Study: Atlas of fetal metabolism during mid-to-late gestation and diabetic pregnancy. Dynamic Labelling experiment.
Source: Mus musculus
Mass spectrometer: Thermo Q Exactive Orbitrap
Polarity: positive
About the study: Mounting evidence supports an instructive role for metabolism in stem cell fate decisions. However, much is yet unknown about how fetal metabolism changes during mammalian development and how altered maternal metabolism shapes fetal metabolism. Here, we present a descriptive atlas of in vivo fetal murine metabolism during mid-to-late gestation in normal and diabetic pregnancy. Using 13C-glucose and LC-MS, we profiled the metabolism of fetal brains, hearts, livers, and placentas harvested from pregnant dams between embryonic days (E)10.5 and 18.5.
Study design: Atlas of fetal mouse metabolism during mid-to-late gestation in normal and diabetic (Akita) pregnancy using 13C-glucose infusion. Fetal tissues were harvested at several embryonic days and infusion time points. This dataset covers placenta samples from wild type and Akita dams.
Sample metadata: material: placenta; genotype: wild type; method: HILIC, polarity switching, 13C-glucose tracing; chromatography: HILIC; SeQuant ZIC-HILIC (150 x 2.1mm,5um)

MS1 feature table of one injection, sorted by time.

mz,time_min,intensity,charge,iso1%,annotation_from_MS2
151.0612,3.13,1.2e5,1,8,
232.1539,3.23,1.1e6,1,12,C11H22NO4+
134.0269,3.29,6.5e5,1,4,
141.0656,3.34,1.0e5,-,-,C6H9N2O2+
268.1033,3.40,9.2e5,1,11,
171.1489,3.40,3.3e5,1,9,
88.0220,3.40,1.4e5,-,-,
191.0482,3.50,4.5e5,1,7,C6H11N2O3S+
276.1799,3.55,5.1e5,1,13,CAR 6:0;O; C13H25NO5 [M+H]+
114.0662,3.55,2.4e5,-,-,
141.0656,3.55,2.0e5,-,-,C6H9N2O2+
139.0500,3.55,1.3e5,-,-,
220.1175,3.61,2.2e6,1,10,pantothenic acid; C9H17NO5 [M+H]+
202.1070,3.61,1.1e5,1,11,
136.0616,3.66,6.2e5,1,6,
103.0544,3.66,1.6e5,-,-,
149.0594,3.77,1.1e5,-,-,
300.2889,3.77,1.0e5,-,-,
114.0663,3.82,2.7e6,1,4,
79.0217,3.82,3.6e5,-,-,
328.1381,3.82,1.1e5,1,17,
166.0724,3.87,3.3e5,1,7,
218.1382,3.93,1.8e6,1,11,
113.1155,3.93,4.4e5,-,-,
138.0547,3.93,1.1e5,-,-,
158.1173,3.98,1.8e7,1,8,
114.0551,3.98,1.8e5,1,5,
241.1540,3.98,1.7e5,1,16,
131.0490,3.98,1.6e5,1,9,
226.0816,3.98,1.4e5,-,-,
120.0808,4.04,1.3e7,1,9,C8H10N+
166.0859,4.04,1.1e7,1,10,C9H11NO2 [M+H]+
141.0656,4.04,3.2e5,1,7,
118.0652,4.04,2.2e5,1,11,
158.1242,4.04,1.3e5,-,-,
158.1119,4.04,1.2e5,-,-,
158.1108,4.04,1.2e5,-,-,
276.1434,4.04,1.1e5,1,14,
103.0545,4.09,7.0e5,1,6,
294.1538,4.09,2.9e5,1,11,
149.0595,4.09,2.4e5,1,9,
318.1902,4.09,1.7e5,1,15,
210.0497,4.09,1.2e5,-,-,
200.1279,4.15,1.4e5,-,-,
137.0456,4.20,5.0e6,1,5,
88.0761,4.20,1.9e6,1,4,
171.1125,4.20,6.7e5,-,-,C8H15N2O2+
112.0507,4.20,6.5e5,1,5,
178.0859,4.20,2.8e5,-,-,
145.0492,4.25,4.6e5,1,9,
204.0435,4.25,1.7e5,-,-,
219.0970,4.25,1.4e5,-,-,
228.0973,4.25,1.0e5,-,-,
144.0932,4.31,1.1e5,-,-,
162.0757,4.36,2.7e6,1,7,Glutamic acid gamma methyl ester; C6H11NO4 [M+H]+
130.0497,4.36,6.1e5,1,6,
116.0707,4.36,4.6e5,-,-,
204.1147,4.36,3.0e5,-,-,
319.1391,4.36,1.1e5,1,14,
159.0272,4.36,1.1e5,-,-,
84.0448,4.36,1.0e5,-,-,
204.1226,4.41,7.1e7,1,10,C9H18NO4+
144.1016,4.41,4.4e7,1,0,
145.1049,4.41,3.3e6,1,3,
262.1642,4.41,1.8e6,1,13,CAR 5:0;O; C12H23NO5 [M+H]+
145.0492,4.41,7.5e5,1,5,
209.0915,4.41,6.2e5,1,10,Kynurenine; C10H12N2O3 [M+H]+
79.0217,4.41,4.2e5,-,-,
192.0651,4.41,3.6e5,1,12,C10H10NO3+
205.1201,4.41,1.8e5,-,-,
85.0279,4.41,1.4e5,-,-,
136.0756,4.41,1.0e5,-,-,
186.1120,4.47,3.0e5,-,-,
145.0989,4.47,2.0e5,-,-,
231.0734,4.47,1.6e5,-,-,
130.0860,4.47,1.1e5,-,-,
144.1092,4.47,1.1e5,-,-,
132.1017,4.52,6.9e6,1,7,
86.0968,4.52,3.2e6,1,5,
118.0988,4.52,4.3e5,-,-,
118.0816,4.58,3.6e6,-,-,
261.1802,4.58,1.0e6,1,13,C12H25N2O4+
118.0783,4.58,6.8e5,-,-,
95.0858,4.58,1.1e5,-,-,
118.0799,4.63,1.3e6,-,-,
118.0772,4.63,4.8e5,-,-,
117.9838,4.63,2.2e5,-,-,
303.1903,4.63,1.5e5,-,-,
118.0897,4.68,3.5e6,1,5,
85.0287,4.68,2.2e5,-,-,
119.0930,4.68,1.7e5,-,-,
118.0907,4.73,4.1e6,1,4,
321.2011,4.73,2.4e6,1,15,
257.1465,4.73,9.7e5,1,15,C10H22N2NaO4+
438.2797,4.73,1.4e5,-,-,
374.2248,4.73,1.1e5,-,-,
118.0729,4.78,5.9e5,-,-,
118.0958,4.78,4.9e5,-,-,
118.0759,4.78,3.4e5,-,-,
235.1770,4.78,3.0e5,-,-,
236.1618,4.78,2.9e5,-,-,
491.3036,4.78,2.5e5,-,-,
118.0673,4.78,2.2e5,-,-,
118.0519,4.78,1.6e5,-,-,
176.0913,4.78,1.4e5,-,-,
235.1647,4.83,4.8e7,1,11,
118.0828,4.83,3.9e6,1,5,
352.2432,4.83,7.5e5,1,16,
118.0999,4.83,6.2e5,-,-,
469.3217,4.83,2.2e5,-,-,
118.0863,4.88,6.7e8,1,0,
119.0895,4.88,3.8e7,1,7,
140.0679,4.88,3.7e5,-,-,
119.0834,4.93,2.7e6,1,5,
118.0919,4.93,1.7e6,-,-,
150.0581,4.93,1.7e6,-,-,Methionine; C5H11NO2S [M+H]+
133.0316,4.93,1.2e6,-,-,C5H9O2S+
118.0717,4.93,6.0e5,-,-,
104.0532,4.93,4.8e5,-,-,
118.1059,4.93,3.3e5,-,-,
118.0746,4.93,3.2e5,-,-,
118.0969,4.93,3.0e5,-,-,
118.0688,4.93,2.5e5,-,-,
248.1486,5.03,3.2e6,1,12,CAR 4:0;O; C11H21NO5 [M+H]+
146.0598,5.03,2.8e5,-,-,
227.0785,5.03,2.4e5,-,-,
144.0805,5.03,1.5e5,-,-,
269.0875,5.03,1.4e5,-,-,
188.0703,5.09,4.7e6,1,12,
205.0968,5.09,2.3e6,1,12,C11H13N2O2+
280.1382,5.09,1.4e5,-,-,
159.0914,5.09,1.3e5,-,-,
138.0547,5.14,5.3e6,1,6,
238.1279,5.14,2.1e5,-,-,
139.0499,5.14,1.7e5,-,-,
162.1122,5.19,2.3e5,1,8,C7H16NO3+
166.0860,5.19,2.0e5,1,10,C9H12NO2+
217.0678,5.19,1.7e5,1,8,
186.1122,5.19,1.4e5,-,-,
157.0606,5.19,1.1e5,-,-,
112.0508,5.25,7.4e5,1,4,
276.1950,5.25,1.5e5,1,18,
204.0863,5.25,1.4e5,1,7,
244.0924,5.25,1.3e5,1,9,
194.0479,5.25,1.2e5,1,6,
261.1439,5.25,1.1e5,1,14,
222.0967,5.31,1.3e5,1,8,
148.0966,5.36,4.9e5,1,6,Hydroxyisoleucine; C6H13NO3 [M+H]+
188.1278,5.36,2.1e5,1,10,
72.0814,5.42,1.7e6,1,6,
119.0896,5.42,1.2e6,-,-,
104.0709,5.42,9.4e5,1,4,C4H10NO2+
130.0861,5.47,9.6e5,1,7,C6H12NO2+
213.0980,5.47,7.5e5,1,10,
214.0904,5.47,4.5e5,1,7,
152.0565,5.47,3.8e5,-,-,
127.0501,5.47,3.4e5,1,5,
170.0921,5.53,1.9e6,1,7,C7H12N3O2+
124.0869,5.53,4.5e5,1,5,
166.0721,5.53,3.9e5,1,8,
240.1085,5.53,2.6e5,1,9,
282.1189,5.53,1.3e5,1,9,C11H16N5O4+
194.0843,5.53,1.2e5,-,-,
176.1278,5.58,3.2e5,1,9,
70.0657,5.58,2.5e5,-,-,
203.1387,5.58,1.3e5,1,9,
116.0655,5.64,1.9e5,-,-,
192.1226,5.69,1.3e5,1,8,
216.1226,5.69,1.1e5,1,10,
246.0942,5.69,1.0e5,-,-,
116.0749,5.75,3.0e5,-,-,
116.0643,5.75,1.1e5,-,-,
116.0706,5.81,5.2e7,1,0,
117.0739,5.81,2.9e6,1,3,
70.0657,5.81,1.1e6,1,7,
224.1123,5.81,5.3e5,1,11,C8H18NO6+
115.0504,5.81,4.4e5,-,-,
123.0439,5.81,3.3e5,-,-,
133.0606,5.81,2.8e5,-,-,
90.0553,5.81,1.5e5,-,-,
160.0966,5.86,2.4e6,1,8,C7H14NO3+
146.0808,5.86,1.0e6,-,-,
116.0660,5.86,3.2e5,-,-,
284.0981,5.86,1.4e5,-,-,
102.0912,5.86,1.0e5,-,-,
143.0814,5.91,3.7e5,-,-,
189.1230,5.91,2.7e5,-,-,
100.0759,5.91,1.3e5,-,-,
182.0808,5.97,5.3e6,1,10,C9H12NO3+
165.0540,5.97,2.8e6,1,9,
136.0755,5.97,2.4e6,1,9,C8H10NO+
123.0440,5.97,7.5e5,-,-,
119.0491,5.97,5.1e5,-,-,
147.0436,5.97,4.2e5,-,-,
122.0811,6.02,2.6e5,-,-,
190.1435,6.07,2.2e5,-,-,
160.1258,6.17,9.3e5,-,-,
103.0392,6.17,7.1e5,-,-,
391.1006,6.17,5.4e5,-,-,
162.0890,6.17,4.4e5,-,-,
79.0217,6.17,4.0e5,-,-,
321.2376,6.17,3.5e5,-,-,
162.2773,6.17,2.4e5,-,-,
162.0819,6.17,2.3e5,-,-,
307.0252,6.17,1.5e5,-,-,
162.1121,6.22,7.2e8,1,8,C7H16NO3+
163.1095,6.22,2.6e6,-,-,
323.2166,6.22,1.2e6,1,17,C14H31N2O6+
102.0916,6.22,1.1e6,-,-,
166.0524,6.22,1.0e6,-,-,
160.1236,6.22,3.1e5,-,-,
279.1906,6.22,2.3e5,-,-,
386.1449,6.22,2.2e5,-,-,
85.0259,6.22,1.8e5,-,-,
149.0268,6.22,1.8e5,-,-,
390.1043,6.22,1.7e5,-,-,
350.1006,6.22,1.2e5,-,-,
85.0287,6.22,1.1e5,-,-,
160.1332,6.27,1.4e8,1,9,
162.1177,6.27,4.5e6,1,7,
162.1212,6.27,1.8e6,1,18,
162.1252,6.27,7.0e5,-,-,
161.1299,6.27,4.7e5,-,-,
147.1143,6.27,1.1e5,-,-,
146.1174,6.32,2.4e7,1,8,C7H16NO2+
203.0521,6.32,2.2e6,1,8,
160.1276,6.32,5.6e5,-,-,
101.0599,6.32,2.7e5,-,-,
175.1073,6.37,2.3e6,-,-,
144.1018,6.37,1.4e6,-,-,
104.0709,6.37,4.2e5,-,-,
112.0759,6.37,2.2e5,-,-,
269.0392,6.37,1.7e5,-,-,
247.1282,6.37,1.3e5,-,-,
171.1124,6.41,6.4e5,-,-,C8H15N2O2+
180.0864,6.41,6.1e5,-,-,
145.0493,6.41,5.6e5,-,-,
247.0572,6.41,5.4e5,-,-,
169.0352,6.41,3.9e5,-,-,
85.0289,6.41,3.2e5,-,-,
302.0699,6.41,2.8e5,-,-,
127.0390,6.41,2.5e5,-,-,
100.0759,6.41,1.9e5,-,-,
213.0155,6.41,1.4e5,-,-,
239.1385,6.41,1.2e5,-,-,
97.0287,6.41,1.1e5,-,-,
205.0816,6.47,1.9e5,-,-,
276.1547,6.47,1.5e5,-,-,
276.1954,6.47,1.4e5,1,17,
118.0864,6.53,3.0e6,1,5,
205.0680,6.53,3.4e5,-,-,
259.0919,6.53,2.7e5,-,-,
168.0764,6.53,1.5e5,-,-,
264.1072,6.53,1.3e5,1,9,
234.0765,6.58,7.0e5,1,7,
79.0217,6.58,3.4e5,-,-,
262.1279,6.58,2.0e5,1,10,
148.0966,6.58,1.8e5,1,6,
250.0504,6.58,1.6e5,-,-,
112.1122,6.63,3.5e6,-,-,C7H14N+
102.0552,6.63,7.8e5,-,-,
134.0811,6.63,2.3e5,-,-,
365.1044,6.63,1.9e5,1,15,
406.1308,6.63,1.2e5,1,16,
241.1288,6.63,1.2e5,-,-,
252.1072,6.68,1.6e6,1,10,C9H18NO7+
176.1279,6.68,9.5e5,1,9,C8H18NO3+
74.0606,6.68,8.4e5,1,9,
304.0995,6.68,3.1e5,1,12,
229.1178,6.68,2.8e5,1,11,
263.0732,6.68,1.7e5,-,-,
248.1123,6.68,1.4e5,1,9,
288.1376,6.68,1.1e5,-,-,
216.0861,6.68,1.1e5,-,-,
212.0947,6.74,1.5e7,1,8,C7H18NO4S+
120.0656,6.74,1.4e7,1,4,C4H10NO3+
282.1176,6.74,1.4e6,1,11,C10H20NO8+
234.0967,6.74,6.0e5,1,9,
162.0761,6.74,2.5e5,1,7,
84.0448,6.74,1.5e5,-,-,
314.0838,6.74,1.5e5,-,-,
102.0552,6.79,4.4e6,1,4,
310.1124,6.79,2.1e6,1,11,C11H20NO9+
274.0911,6.79,2.1e6,1,11,C11H16NO7+
332.0942,6.79,1.6e6,1,11,
292.1019,6.79,1.2e6,1,12,
191.1023,6.79,4.2e5,-,-,
641.1996,6.79,3.1e5,-,-,
276.1905,6.79,3.1e5,1,16,
348.0681,6.79,2.0e5,-,-,
543.1816,6.79,1.1e5,-,-,
333.0853,6.85,5.9e5,1,13,
290.1337,6.85,3.9e5,1,12,
129.0658,6.85,2.0e5,1,7,
188.1027,6.85,1.4e5,-,-,
219.0471,6.85,1.0e5,-,-,
156.0765,6.90,2.4e7,1,7,C6H9N3O2 [M+H]+
110.0714,6.90,7.5e6,1,6,C5H8N3+
90.0553,6.90,4.6e5,-,-,
157.0736,6.90,2.4e5,-,-,
247.1394,6.90,1.3e5,-,-,
95.0607,6.90,1.0e5,-,-,
280.0911,6.95,7.2e5,-,-,C8H20NO6P [M+Na]+
318.1286,6.95,3.7e5,-,-,
336.0862,6.95,2.8e5,-,-,
266.1228,6.95,2.0e5,-,-,
198.1233,7.00,3.5e6,1,9,
154.1336,7.00,1.1e6,1,7,
362.0826,7.00,4.3e5,1,12,
108.0113,7.00,4.1e5,-,-,
128.0175,7.00,3.3e5,-,-,
86.0605,7.00,2.9e5,-,-,
258.1277,7.00,2.5e5,-,-,
773.0743,7.00,1.9e5,-,-,
114.0550,7.00,1.2e5,-,-,
132.0669,7.05,4.8e6,1,7,
132.0710,7.05,1.2e6,-,-,
258.1205,7.05,5.2e5,-,-,
284.1055,7.05,3.8e5,-,-,
126.0161,7.05,1.4e5,-,-,
258.1317,7.05,1.2e5,-,-,
361.0864,7.05,1.1e5,-,-,
130.1590,7.05,1.1e5,-,-,
90.0553,7.10,7.6e6,1,3,
133.0736,7.10,2.6e6,1,4,
132.0713,7.10,1.6e6,-,-,
258.1237,7.10,6.5e5,1,9,
184.0730,7.10,5.8e5,-,-,
79.0217,7.10,4.0e5,-,-,
132.0847,7.10,3.4e5,-,-,
446.1580,7.10,3.4e5,1,19,
126.0260,7.10,3.0e5,-,-,
215.0690,7.10,2.9e5,-,-,
258.0910,7.10,1.8e5,-,-,
148.0037,7.10,1.8e5,-,-,
167.0482,7.10,1.8e5,-,-,
125.0002,7.10,1.4e5,-,-,
876.1057,7.10,1.4e5,-,-,
283.1093,7.10,1.1e5,-,-,
98.9835,7.10,1.0e5,-,-,
132.0766,7.15,2.4e8,1,5,
258.1094,7.15,9.5e7,1,9,C8H21NO6P+
126.0220,7.15,4.8e7,1,2,
104.1072,7.15,2.8e6,1,6,
108.0116,7.15,2.3e6,-,-,
251.0360,7.15,1.9e6,-,-,
309.1283,7.15,1.2e6,1,12,C11H21N2O8+
501.0647,7.15,5.0e5,-,-,
376.0502,7.15,3.8e5,-,-,
127.0213,7.15,3.4e5,-,-,
626.0793,7.15,3.1e5,1,26,
389.1784,7.15,3.0e5,-,-,
124.9986,7.15,2.6e5,-,-,
115.0504,7.15,2.5e5,-,-,
263.1457,7.15,1.9e5,-,-,
751.0918,7.15,1.7e5,-,-,
84.0445,7.15,1.6e5,-,-,
253.0321,7.15,1.5e5,-,-,
127.0193,7.15,1.1e5,-,-,
230.0953,7.20,5.3e6,1,10,Ergothioneine; C9H16N3O2S [M]+
114.0663,7.20,2.2e6,1,4,
132.0817,7.20,1.7e6,-,-,
132.0717,7.20,1.6e6,-,-,
132.0807,7.20,1.4e6,-,-,
186.1056,7.20,8.5e5,1,8,
343.1637,7.20,2.7e5,-,-,
132.0862,7.20,2.6e5,-,-,
361.1640,7.20,1.6e5,-,-,
515.2110,7.20,1.1e5,-,-,
133.0798,7.25,1.2e7,1,2,
133.0737,7.25,2.8e6,1,3,
272.0791,7.25,2.3e5,-,-,
112.1122,7.31,3.5e6,-,-,C7H14N+
104.1073,7.31,9.0e5,-,-,
133.0605,7.31,8.0e5,-,-,
110.0272,7.31,7.5e5,-,-,
129.0660,7.31,4.2e5,-,-,
147.0812,7.31,1.8e5,-,-,
147.0698,7.31,1.7e5,-,-,
87.0557,7.31,1.7e5,-,-,
130.0443,7.31,1.5e5,-,-,
130.0540,7.31,1.4e5,-,-,
190.1183,7.36,4.6e5,1,7,
130.0550,7.36,1.9e5,-,-,
217.1290,7.36,1.1e5,-,-,
348.0694,7.42,3.0e6,1,11,
123.0554,7.42,9.1e5,1,10,
171.0761,7.42,2.0e5,1,9,
147.0822,7.42,1.9e5,-,-,
136.0616,7.42,1.8e5,-,-,
189.1230,7.42,1.4e5,-,-,
131.0470,7.42,1.1e5,-,-,
378.1149,7.42,1.0e5,-,-,
130.0499,7.47,2.9e7,1,6,
147.0762,7.47,2.8e7,1,6,C5H10N2O3 [M+H]+
664.1147,7.47,2.4e6,1,25,
146.0923,7.47,2.3e6,1,5,
101.0712,7.47,9.9e5,1,5,
332.5608,7.47,4.4e5,2,24,
148.0732,7.47,2.1e5,-,-,
